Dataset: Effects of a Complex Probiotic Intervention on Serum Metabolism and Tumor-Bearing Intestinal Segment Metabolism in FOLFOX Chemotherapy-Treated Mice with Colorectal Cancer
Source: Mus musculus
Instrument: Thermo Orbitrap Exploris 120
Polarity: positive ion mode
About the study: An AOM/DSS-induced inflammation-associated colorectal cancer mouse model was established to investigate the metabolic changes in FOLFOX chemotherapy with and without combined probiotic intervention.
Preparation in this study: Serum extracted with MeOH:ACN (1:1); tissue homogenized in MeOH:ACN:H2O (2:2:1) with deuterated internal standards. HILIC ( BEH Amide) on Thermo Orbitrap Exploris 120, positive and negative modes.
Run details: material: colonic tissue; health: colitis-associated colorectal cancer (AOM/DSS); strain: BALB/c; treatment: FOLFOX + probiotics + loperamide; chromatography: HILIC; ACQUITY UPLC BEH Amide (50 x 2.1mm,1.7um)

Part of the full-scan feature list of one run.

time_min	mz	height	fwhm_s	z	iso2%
4.53	299.970	2.4e5	13	-	-
4.54	605.310	2.4e6	5	2	-
4.54	350.066	7.4e5	7	-	-
4.54	410.725	3.2e5	5	2	-
4.54	185.990	2.2e5	9	-	-
4.55	290.100	2.0e6	7	1	-
4.55	1019.119	4.4e5	7	-	-
4.55	1018.977	4.0e5	3	-	-
4.55	1019.264	3.7e5	6	-	-
4.55	206.631	3.0e5	6	-	-
4.55	1019.406	2.6e5	6	-	-
4.56	478.920	8.8e5	3	3	-
4.56	307.083	5.9e5	3	-	-
4.56	556.137	4.5e5	5	-	-
4.56	669.079	4.2e5	4	-	-
4.56	1018.835	3.5e5	3	-	-
4.56	571.273	3.2e5	3	-	-
4.57	635.141	1.1e6	4	1	-
4.57	754.179	8.1e5	4	-	-
4.57	509.607	5.4e5	3	3	-
4.57	670.893	5.2e5	3	-	-
4.57	262.152	4.0e5	5	2	-
4.57	651.115	3.3e5	5	-	-
4.57	433.562	3.3e5	3	3	-
4.57	530.597	2.5e5	3	3	-
4.58	681.048	1.8e6	3	3	-
4.58	763.907	1.2e6	3	2	-
4.58	601.335	5.7e5	6	1	-
4.58	647.365	5.1e5	3	3	-
4.59	671.044	2.9e6	3	3	-
4.59	457.259	1.0e6	3	2	-
4.59	416.735	5.8e5	3	-	-
4.59	455.240	4.9e5	3	3	-
4.59	678.890	3.8e5	3	-	-
4.59	214.640	2.3e5	12	-	-
4.61	1021.524	2.1e6	2	2	-
4.61	998.007	1.2e6	2	-	-
4.61	663.884	6.5e5	3	2	-
4.61	633.693	5.4e5	3	3	-
4.61	315.700	5.2e5	3	-	-
